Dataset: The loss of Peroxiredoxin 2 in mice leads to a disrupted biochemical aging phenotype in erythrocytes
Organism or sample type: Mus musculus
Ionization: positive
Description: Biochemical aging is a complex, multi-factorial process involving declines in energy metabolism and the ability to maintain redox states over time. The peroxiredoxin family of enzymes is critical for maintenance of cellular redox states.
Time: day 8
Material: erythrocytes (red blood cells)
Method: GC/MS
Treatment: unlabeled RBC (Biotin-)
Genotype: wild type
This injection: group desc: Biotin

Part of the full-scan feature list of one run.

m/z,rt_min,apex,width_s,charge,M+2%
133.1,13.07,5.0e5,1,-,-
55.1,13.07,4.8e5,1,-,-
105.0,13.07,4.0e5,1,-,-
71.1,13.07,3.2e5,1,-,-
72.6,13.22,3.6e5,2,-,-
73.0,13.37,1.1e6,4,-,-
147.1,13.68,3.6e5,6,-,-
206.6,13.75,3.2e5,1,-,-
72.6,14.15,3.2e5,1,-,-
206.5,14.18,3.9e5,8,-,-
206.3,14.39,3.2e5,3,-,-
206.5,14.46,4.0e5,2,-,-
373.4,14.71,1.4e6,1,-,-
358.3,14.71,6.8e5,2,-,-
449.5,14.71,4.1e5,1,1,16
333.4,14.71,2.6e6,1,1,6
374.4,14.71,2.1e6,1,1,5
359.4,14.71,2.0e6,1,1,6
125.1,14.71,1.5e6,2,-,-
151.2,14.71,1.4e6,2,-,-
76.1,14.71,1.3e6,2,-,-
150.2,14.71,1.2e6,2,-,-
165.2,14.71,1.1e6,2,-,-
124.1,14.71,9.6e5,1,-,-
332.4,14.71,9.3e5,1,-,-
166.2,14.71,7.6e5,2,-,-
113.1,14.71,7.5e5,2,-,-
260.3,14.71,7.2e5,2,-,-
126.2,14.71,7.0e5,2,-,-
164.2,14.71,6.9e5,2,-,-
153.2,14.71,6.2e5,2,-,-
99.1,14.71,5.6e5,2,-,-
152.2,14.71,5.3e5,2,-,-
112.2,14.71,5.2e5,2,-,-
98.2,14.71,4.7e5,1,-,-
192.2,14.71,4.6e5,2,-,-
464.4,14.71,4.2e5,1,1,-
220.3,14.71,4.2e5,2,-,-
86.2,14.71,3.3e5,1,-,-
302.4,14.71,3.3e5,2,-,-
